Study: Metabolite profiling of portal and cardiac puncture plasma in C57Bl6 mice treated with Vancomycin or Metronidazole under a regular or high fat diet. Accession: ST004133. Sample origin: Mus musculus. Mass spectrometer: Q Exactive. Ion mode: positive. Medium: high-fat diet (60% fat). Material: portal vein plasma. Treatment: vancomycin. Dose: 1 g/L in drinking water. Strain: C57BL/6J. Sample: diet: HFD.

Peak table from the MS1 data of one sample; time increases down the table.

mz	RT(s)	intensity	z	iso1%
204.048	21	1.2e6	1	8
72.080	21	2.6e5	-	-
89.059	21	1.9e5	-	-
100.111	21	3.0e6	1	6
199.216	21	2.2e6	1	15
242.257	21	1.7e6	1	14
186.195	21	6.9e5	1	8
212.211	21	5.8e5	1	10
188.211	21	5.1e5	1	10
216.242	21	4.8e5	1	11
786.593	21	3.5e5	-	-
758.562	21	3.3e5	1	65
244.273	21	2.2e5	-	-
153.138	21	1.9e5	-	-
134.117	21	1.8e5	-	-
187.180	21	1.8e5	-	-
118.086	21	1.7e5	-	-
75.099	21	2.6e6	1	1
171.185	21	1.9e6	1	11
240.242	21	1.5e6	1	16
111.091	21	1.4e6	-	-
117.138	21	1.1e6	1	6
141.138	21	9.9e5	-	-
284.205	21	6.7e5	1	17
118.122	21	5.8e5	-	-
88.075	21	4.5e5	-	-
184.180	21	4.4e5	1	11
116.106	21	4.3e5	-	-
130.158	21	4.2e5	-	-
118.064	21	3.8e5	-	-
212.073	21	3.7e5	-	-
141.958	21	3.6e5	-	-
87.091	21	3.4e5	-	-
104.106	21	3.4e5	-	-
74.094	21	3.2e5	-	-
114.091	21	3.0e5	-	-
182.984	21	2.9e5	-	-
101.119	21	2.7e5	-	-
159.148	21	2.7e5	-	-
156.149	21	2.6e5	-	-
113.107	21	2.3e5	-	-
328.231	21	2.3e5	-	-
187.216	21	2.2e5	1	14
160.180	21	2.2e5	-	-
102.125	21	1.8e5	-	-
80.947	21	1.7e5	-	-
186.980	21	2.5e5	-	-
240.179	22	1.1e6	-	-
86.096	22	4.7e5	-	-
196.153	23	6.6e5	-	-
135.101	23	5.0e5	-	-
75.099	23	1.1e6	-	-
100.075	23	2.6e5	-	-
184.985	24	5.1e5	-	-
163.132	25	1.1e6	-	-
296.043	25	5.4e5	1	6
135.101	27	4.2e5	-	-
144.981	29	8.4e5	1	4
135.101	31	4.2e5	-	-
163.132	31	1.0e6	-	-
171.148	32	5.5e5	-	-
135.101	33	3.5e5	-	-
117.138	34	1.9e5	-	-
135.101	34	3.6e5	-	-
130.060	36	3.4e5	-	-
171.148	36	5.5e5	-	-
135.101	36	3.3e5	-	-
130.060	37	3.6e5	-	-
135.101	38	3.6e5	-	-
85.039	40	1.9e5	-	-
171.148	40	6.3e5	-	-
130.060	40	4.0e5	-	-
130.060	43	4.2e5	-	-
74.096	44	1.8e6	-	-
135.101	45	3.3e5	-	-
74.096	47	1.3e6	-	-
85.039	47	1.9e5	-	-
74.096	48	1.3e6	-	-
130.060	48	4.6e5	-	-
135.101	48	3.3e5	-	-
79.021	50	9.8e5	-	-
173.077	50	3.5e5	-	-
135.101	50	3.2e5	-	-
74.096	51	1.1e6	-	-
130.060	51	4.6e5	-	-
130.060	52	4.9e5	-	-
173.077	53	3.3e5	-	-
144.981	54	4.7e5	-	-
173.077	54	3.7e5	-	-
135.101	54	3.2e5	-	-
79.021	54	9.7e5	-	-
163.132	54	9.4e5	-	-
171.148	54	6.0e5	-	-
223.987	54	4.7e5	1	3
256.174	54	4.0e5	-	-
85.039	54	2.6e5	-	-
130.060	55	4.9e5	-	-
171.148	55	5.8e5	-	-
135.101	55	3.2e5	-	-
130.060	57	5.3e5	-	-
79.021	58	8.6e5	-	-
194.065	59	5.0e5	1	7
177.038	59	6.3e5	1	7
196.125	59	2.2e5	-	-
396.786	60	1.8e5	-	-
398.783	60	1.9e5	-	-
266.031	60	1.7e5	1	10
74.096	62	9.2e5	-	-
154.049	62	2.2e5	-	-
163.132	62	9.0e5	-	-
130.060	62	4.8e5	-	-
211.111	63	2.6e5	1	19
250.036	64	3.1e5	1	8
130.060	65	4.4e5	-	-
250.986	65	1.3e6	-	-
369.349	66	1.4e6	1	28
171.148	66	6.2e5	-	-
151.096	67	1.9e6	-	-
168.122	67	4.2e5	-	-
74.096	68	9.5e5	-	-
212.148	69	2.0e5	-	-
130.060	71	4.8e5	-	-
241.002	71	7.2e5	-	-
130.060	72	5.0e5	-	-
74.096	73	9.2e5	-	-
144.981	74	3.8e5	1	6
195.122	75	2.6e6	-	-
130.060	75	5.4e5	1	5
171.148	76	6.0e5	-	-
130.060	77	5.6e5	-	-
296.043	78	5.5e5	1	4
173.077	78	2.7e5	1	8
85.039	79	2.8e5	-	-
300.199	80	3.7e5	-	-
217.103	80	3.1e5	1	9
239.147	80	9.0e5	1	12
130.060	80	4.9e5	-	-
74.096	81	8.9e5	-	-
100.075	81	2.1e5	-	-
116.984	82	7.5e5	-	-
140.106	82	2.3e5	-	-
114.986	83	7.6e5	-	-
130.060	83	4.0e5	-	-
283.173	83	1.7e5	-	-
308.890	84	3.0e5	-	-
504.792	84	2.4e5	-	-
188.957	84	2.3e5	-	-
190.956	84	2.0e5	-	-
310.887	84	9.3e5	-	-
312.885	84	8.9e5	-	-
114.986	84	8.3e5	-	-
116.984	84	8.0e5	-	-
506.790	84	4.9e5	-	-
508.788	84	4.8e5	-	-
130.061	84	3.8e5	-	-
409.838	84	2.9e5	-	-
314.883	84	2.7e5	-	-
510.786	84	2.3e5	-	-
407.840	84	1.8e5	-	-
411.836	84	1.7e5	-	-
213.936	84	1.7e5	-	-
716.619	90	5.2e5	-	-
319.224	90	2.7e5	1	24
730.576	90	2.6e5	1	48
295.225	90	3.2e5	-	-
698.585	91	1.7e5	-	-
367.333	91	4.1e5	-	-
684.607	91	2.4e5	-	-
684.197	92	4.1e5	1	59
161.132	92	3.0e5	1	15
688.596	92	2.3e5	1	56
758.214	92	2.2e5	-	-
682.534	92	2.0e5	-	-
76.732	92	1.7e5	-	-
776.225	92	4.5e5	1	71
656.577	92	4.3e5	1	46
600.516	92	2.7e5	1	57
339.287	92	1.9e5	1	26
610.179	92	7.2e5	1	55
636.551	92	6.8e5	1	45
515.410	92	3.2e5	-	-
708.505	92	2.7e5	1	49
638.567	92	2.6e5	1	48
175.147	92	2.4e5	-	-
147.116	92	2.2e5	-	-
243.209	92	2.0e5	-	-
536.163	93	1.6e6	1	46
702.207	93	8.2e5	1	58
666.613	93	7.6e5	-	-
532.437	93	7.4e5	1	35
658.536	93	4.6e5	1	48
628.546	93	3.9e5	1	45
544.454	93	3.3e5	1	41
660.552	93	2.8e5	1	49
572.484	93	2.5e5	-	-
662.567	93	1.9e5	-	-
680.474	93	1.8e6	1	50
638.332	93	9.2e5	1	39
621.305	93	6.5e5	1	37
219.173	93	5.7e5	-	-
